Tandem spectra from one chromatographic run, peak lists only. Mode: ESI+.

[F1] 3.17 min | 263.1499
m/e|RelativeIntensity (%)
70.070|7
84.086|4
86.102|4
103.059|11
110.077|5
116.076|25
120.086|100
121.089|8
146.064|9
174.060|3
236.054|3
261.162|9

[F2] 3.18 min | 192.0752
m/e|RelativeIntensity (%)
118.070|6
128.054|51
129.055|5
132.049|19
146.065|100
147.068|7

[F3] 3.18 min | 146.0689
m/e|RelativeIntensity (%)
91.060|18
101.044|4
105.051|6
117.063|10
118.070|7
119.054|3
128.054|100
129.051|30
130.049|7

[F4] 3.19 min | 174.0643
m/e|RelativeIntensity (%)
91.059|7
104.055|10
105.051|3
118.070|6
128.055|100
129.054|17
132.050|38
146.064|78
147.066|6

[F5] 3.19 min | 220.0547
m/e|RelativeIntensity (%)
107.056|10
110.077|5
118.070|11
120.087|7
128.054|41
129.057|9
130.070|9
132.050|18
146.065|100
160.082|7
174.053|6
184.012|13
185.014|6
189.992|5
202.023|16
204.035|7
217.993|5

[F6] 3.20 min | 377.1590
m/e|RelativeIntensity (%)
172.091|18
173.095|3
198.071|4
200.085|7
216.081|11
243.091|100
244.093|15
359.138|4

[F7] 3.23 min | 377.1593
m/e|RelativeIntensity (%)
86.102|5
110.075|5
120.085|8
129.107|5
136.080|5
147.118|3
172.092|20
173.094|4
200.085|7
216.080|8
243.092|100
244.095|16
359.138|5

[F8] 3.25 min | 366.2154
m/e|RelativeIntensity (%)
70.073|4
86.102|11
91.061|3
101.077|6
107.055|5
110.077|16
110.100|4
119.052|5
120.086|9
123.045|4
128.112|4
129.108|11
130.069|19
130.091|4
132.086|32
136.080|35
142.069|5
144.086|30
145.088|3
147.117|10
149.064|4
157.102|6
158.091|3
159.097|100
160.098|8
162.058|15
170.065|14
173.133|35
177.060|3
201.127|7
207.074|4
209.105|3
272.126|4
351.138|6

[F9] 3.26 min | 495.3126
m/e|RelativeIntensity (%)
84.087|7
98.102|5
100.081|14
112.117|26
113.076|4
129.143|16
155.122|35
156.125|4
169.138|6
171.154|6
212.180|4
213.095|8
225.095|26
226.098|5
229.206|10
253.089|13
271.100|10
324.162|8
350.178|17
351.181|5
367.204|4
368.189|6
369.187|4
407.235|4
421.215|39
422.218|12
423.227|4
438.241|6
452.257|30
453.260|10
466.272|100
467.275|35
468.278|5
478.272|44
479.275|15

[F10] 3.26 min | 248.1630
m/e|RelativeIntensity (%)
84.086|16
91.060|11
103.059|7
104.067|6
107.054|14
112.117|24
113.076|13
119.054|8
120.062|10
129.143|5
131.055|12
154.081|3
155.123|61
156.126|4
163.043|3
178.081|4
179.089|7
181.069|4
182.077|9
197.100|6
207.084|6
210.071|15
211.077|5
212.180|3
225.095|100
226.097|15
229.207|4

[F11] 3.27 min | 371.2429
m/e|RelativeIntensity (%)
70.071|19
72.087|16
84.086|34
86.102|100
110.077|66
120.085|12
129.070|13
129.108|49
130.091|28
132.085|10
132.107|10
136.081|34
143.123|11
147.117|27
156.082|34
159.097|37
160.099|19
162.060|9
185.096|29
186.125|10
187.148|11
196.150|30
197.133|37
199.186|35
204.138|76
205.143|9
213.092|25
214.158|14
227.181|10
228.051|16
270.112|11
288.120|11
301.158|15
319.162|57
320.167|9
324.233|23

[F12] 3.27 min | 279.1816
m/e|RelativeIntensity (%)
84.088|8
86.101|12
103.058|7
105.048|3
105.075|3
120.086|100
121.088|5
130.071|4
130.093|5
136.081|5
137.065|4
150.057|3
162.060|7
167.113|11

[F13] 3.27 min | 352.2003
m/e|RelativeIntensity (%)
84.088|18
86.104|18
110.075|24
120.085|47
121.034|12
122.062|9
129.106|12
130.070|66
134.066|20
136.080|42
146.063|10
147.116|9
150.060|100
152.075|84
155.123|9
158.089|12
159.093|23
159.118|43
162.057|12
163.090|38
166.089|13
175.093|14
175.120|12
181.104|14
194.088|9
207.080|17
221.109|9
225.091|21
229.127|11
249.106|24
263.121|21
275.122|21
279.116|12
281.130|48
292.152|17
293.132|11

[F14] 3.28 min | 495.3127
m/e|RelativeIntensity (%)
84.087|8
98.102|6
100.081|15
112.117|26
113.076|4
129.143|15
155.122|40
156.126|4
169.138|6
171.154|6
212.180|4
213.095|8
225.095|29
226.098|5
229.206|9
253.090|13
271.100|10
324.163|8
350.178|19
351.180|5
367.204|4
368.189|7
369.187|5
407.235|4
421.215|40
422.218|12
423.227|4
438.242|7
452.257|31
453.261|10
466.273|100
467.276|36
468.278|5
478.272|45
479.276|16

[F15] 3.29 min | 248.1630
m/e|RelativeIntensity (%)
84.087|17
91.060|11
103.059|7
104.067|7
107.054|11
110.102|3
112.117|23
113.076|12
119.054|8
120.062|9
129.143|5
131.054|11
154.082|3
155.123|61
156.126|6
163.043|4
178.083|4
179.090|7
181.070|3
182.076|8
197.100|6
207.085|6
210.071|17
211.078|6
225.095|100
226.097|15
229.206|5

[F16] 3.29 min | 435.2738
m/e|RelativeIntensity (%)
70.071|28
72.087|35
84.086|21
86.102|85
88.046|14
102.061|13
120.085|32
129.107|42
130.092|18
136.080|39
147.117|27
159.093|14
173.098|13
173.134|100
185.169|95
186.129|13
197.131|15
199.112|98
200.114|15
201.127|22
204.137|71
215.143|33
227.106|96
228.110|23
233.154|17
243.138|18
283.142|23
301.154|35
318.180|55
319.181|12
329.185|49
329.689|16
340.187|19
414.239|14
431.260|29
432.269|12

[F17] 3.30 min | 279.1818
m/e|RelativeIntensity (%)
69.077|8
86.102|100
87.105|5
103.059|4
107.054|3
120.086|60
121.088|4
163.079|5
166.090|12
191.073|17

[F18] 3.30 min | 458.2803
m/e|RelativeIntensity (%)
70.072|4
72.088|8
86.102|10
107.054|4
120.086|16
130.091|10
136.081|13
157.099|4
165.058|5
173.097|6
173.132|6
175.111|8
183.117|4
185.099|5
187.148|7
197.133|9
201.059|6
201.127|7
205.138|21
206.121|100
207.125|13
215.144|7
222.117|17
229.158|6
236.133|11
244.136|6
248.164|7
268.168|4
276.211|14
277.197|10
293.191|7
294.219|10
323.096|11
351.092|4
441.241|10
442.245|6

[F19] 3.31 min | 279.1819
m/e|RelativeIntensity (%)
69.076|12
72.086|4
86.103|100
87.105|5
103.059|7
107.055|8
110.076|7
120.086|71
131.054|6
131.134|3
147.049|4
149.064|4
163.081|11
166.090|9
167.089|3
191.074|27
192.078|4
225.098|5

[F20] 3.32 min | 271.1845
m/e|RelativeIntensity (%)
84.086|21
103.060|3
105.074|4
107.054|100
108.058|8
112.117|34
113.075|10
113.120|3
119.054|4
121.070|7
129.144|8
133.069|5
134.076|6
135.049|20
148.057|7
150.072|53
151.078|8
155.122|53
156.125|5
160.057|4
163.080|22
164.085|3
165.095|24
191.074|44
192.078|5
197.132|3
206.121|15
212.179|5
229.207|6

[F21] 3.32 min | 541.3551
m/e|RelativeIntensity (%)
112.117|12
129.144|21
136.080|4
151.080|10
155.123|6
191.074|100
192.078|14
206.121|5
247.148|6
248.132|18
249.135|3
277.194|5
303.174|8
319.205|8
351.278|6
360.231|7
362.247|12
363.249|3
377.258|44
378.260|12
393.289|7
467.257|3
524.315|7

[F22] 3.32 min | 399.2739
m/e|RelativeIntensity (%)
70.071|23
72.087|6
84.050|4
86.102|13
109.108|5
110.076|8
119.091|6
120.085|13
129.106|5
130.090|4
136.078|4
143.090|5
143.123|21
144.127|4
147.118|5
159.097|10
169.137|4
183.154|9
187.148|4
211.153|5
227.183|5
229.158|100
230.161|10
243.178|10
245.190|5
253.162|10
261.189|4
271.172|24
272.174|5
289.183|15
290.183|4
299.167|9
317.179|17
318.179|5
345.168|4
363.177|5

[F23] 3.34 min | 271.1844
m/e|RelativeIntensity (%)
84.086|23
105.050|3
105.076|4
107.054|100
108.058|9
112.117|41
113.077|11
113.121|4
118.046|3
121.070|9
129.145|7
133.068|3
134.077|5
135.048|15
136.053|3
148.057|9
149.064|4
150.071|42
151.078|12
155.122|46
156.125|4
163.080|26
164.085|4
165.096|18
191.075|38
192.077|5
197.133|4
206.122|8
212.178|5
229.205|5

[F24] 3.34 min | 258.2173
m/e|RelativeIntensity (%)
70.072|4
81.075|4
222.189|37
223.192|4
240.200|100
241.203|12

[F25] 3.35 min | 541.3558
m/e|RelativeIntensity (%)
70.071|6
86.102|15
112.116|7
120.086|9
129.143|17
136.081|16
151.080|11
155.121|10
156.083|6
169.140|8
182.086|6
191.074|100
192.079|15
200.096|7
200.145|8
206.121|7
211.148|12
215.143|6
247.147|6
248.132|17
253.159|8
265.159|33
277.195|6
279.169|8
293.154|10
295.169|32
296.174|6
303.172|10
313.178|14
319.208|7
360.231|10
362.247|14
377.257|42
378.260|6
393.287|6
458.228|14

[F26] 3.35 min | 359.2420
m/e|RelativeIntensity (%)
70.071|5
84.086|7
86.102|74
87.061|9
96.085|5
98.029|9
110.076|12
113.113|9
120.085|13
130.092|9
131.092|4
132.108|19
136.080|6
138.095|11
141.107|59
143.123|4
155.122|68
156.125|7
166.091|28
182.086|5
183.117|44
187.111|10
188.076|6
200.100|4
200.143|100
201.144|9
212.096|20
228.138|9
229.123|19
229.157|7
246.146|11
255.172|5
279.175|5
283.171|5
301.211|4
325.179|4

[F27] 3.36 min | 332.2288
m/e|RelativeIntensity (%)
72.087|4
86.102|44
110.076|3
120.086|7
128.112|13
136.081|4
171.155|3
173.133|100
174.136|7

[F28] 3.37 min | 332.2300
m/e|RelativeIntensity (%)
72.087|4
86.102|46
87.060|3
107.053|3
110.076|7
120.086|13
123.050|10
128.112|14
130.071|3
130.091|3
132.107|8
136.080|4
147.048|4
147.119|5
159.095|8
171.157|3
173.133|100
174.137|9
175.124|6
201.128|5
219.137|5

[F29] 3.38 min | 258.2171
m/e|RelativeIntensity (%)
81.076|7
95.090|3
107.091|3
110.076|3
120.084|6
121.106|5
222.189|35
223.193|4
240.199|100
241.203|15

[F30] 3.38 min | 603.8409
m/e|RelativeIntensity (%)
86.102|18
120.086|8
141.107|7
150.096|24
162.096|11
169.102|11
180.106|32
198.117|14
205.139|9
206.122|60
207.124|10
215.144|9
216.127|11
234.138|11
275.179|41
277.196|13
366.218|19
367.204|11
384.230|29
385.235|9
402.239|11
425.246|16
426.250|7
442.274|16
443.276|7
497.259|8
508.282|9
520.282|100
521.285|27
532.283|31
533.285|10
550.291|77
551.297|25
568.303|30
586.314|31
587.317|11

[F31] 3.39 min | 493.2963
m/e|RelativeIntensity (%)
84.087|7
86.102|6
98.102|5
100.081|7
112.117|14
119.054|10
120.062|7
129.144|13
136.081|6
155.122|52
156.127|6
169.137|7
212.180|7
214.196|9
225.094|14
229.206|25
251.074|31
252.078|5
253.088|10
265.090|100
266.092|23
279.137|7
322.146|9
350.177|5
419.200|8
421.212|16
422.215|5
450.242|8
452.256|10
464.257|15
465.260|6
466.271|35
467.273|9
476.254|6
478.271|16
479.276|6

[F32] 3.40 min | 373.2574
m/e|RelativeIntensity (%)
83.067|17
84.050|19
84.086|6
86.102|100
101.077|12
110.077|6
120.087|10
129.072|15
131.124|19
132.106|34
141.069|8
146.064|10
152.111|20
155.086|8
159.095|5
162.059|5
166.091|6
169.137|15
186.098|5
196.148|69
197.134|86
198.135|10
208.100|9
214.160|38
215.145|6
216.089|5
224.144|15
225.127|13
242.154|64
243.137|33
244.143|5
246.123|6
252.140|6
260.164|8
315.174|6
355.235|12

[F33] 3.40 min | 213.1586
m/e|RelativeIntensity (%)
79.060|14
83.055|6
91.059|8
93.075|25
95.090|4
97.070|5
105.050|6
107.091|15
133.106|13
135.121|100
136.125|6
149.136|6
159.120|3

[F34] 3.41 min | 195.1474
m/e|RelativeIntensity (%)
77.045|4
79.060|18
81.076|6
83.054|4
91.060|12
93.075|22
95.057|9
95.090|5
105.050|7
105.076|6
107.054|17
107.090|14
133.071|4
133.107|9
135.049|13
135.121|100
136.127|10
149.137|6

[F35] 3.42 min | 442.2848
m/e|RelativeIntensity (%)
72.087|5
107.054|11
149.064|4
205.137|18
206.122|100
207.125|14
220.137|7
223.148|5
276.210|13
277.195|17
278.197|3
294.221|12
425.246|10

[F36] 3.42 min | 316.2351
m/e|RelativeIntensity (%)
86.102|100
87.106|5
110.077|4
120.087|7
132.107|31
137.064|4
157.138|36
158.142|3
185.134|7
188.075|5
203.143|22
269.108|3
287.120|4

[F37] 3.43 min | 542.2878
m/e|RelativeIntensity (%)
86.102|43
138.059|17
166.091|22
169.138|18
184.065|27
187.148|64
191.074|18
200.096|40
211.147|26
212.133|14
215.143|17
218.106|57
221.132|31
236.118|31
249.127|15
251.143|41
261.127|20
265.158|100
266.162|17
267.172|18
269.152|35
279.138|52
279.173|95
280.177|14
293.153|37
295.168|92
296.173|23
297.148|22
313.179|82
314.183|16
323.163|23
331.189|52
341.173|19
458.230|64
459.231|18
488.240|25

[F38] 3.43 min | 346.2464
m/e|RelativeIntensity (%)
74.066|11
84.087|4
86.102|47
101.077|14
120.085|4
132.105|8
136.079|4
142.127|17
143.124|11
169.139|7
172.119|4
187.148|100
188.152|10
215.142|10
233.152|16
234.156|4
245.189|3
275.148|12

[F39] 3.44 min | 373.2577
m/e|RelativeIntensity (%)
84.050|10
84.086|13
86.102|100
101.076|9
102.060|25
110.075|10
113.075|6
120.086|32
129.072|15
131.123|9
132.085|9
132.106|13
136.081|11
141.070|7
143.122|15
150.062|7
152.113|6
156.083|9
157.137|8
159.096|13
185.091|7
196.150|15
197.133|40
198.134|11
199.186|9
208.100|8
214.161|8
215.143|53
224.105|8
242.155|29
243.140|14
252.146|7
260.166|7
263.147|8
312.162|8
315.175|7

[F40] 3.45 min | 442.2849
m/e|RelativeIntensity (%)
72.087|5
107.054|12
149.064|5
205.138|18
206.122|100
207.125|14
220.137|8
223.148|4
276.211|12
277.195|16
278.198|3
294.221|10
425.246|8

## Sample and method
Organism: Mus musculus
Mass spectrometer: impact
Extract: 50% methanol
Material: feces
Infection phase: post
Treatment: uninfected control
Health: healthy
Method: LC-MS C18 positive ESI, maXis Impact
Time: day 49 post-infection
Latitude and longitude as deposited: 32.84 N, 117.26 W
MassIVE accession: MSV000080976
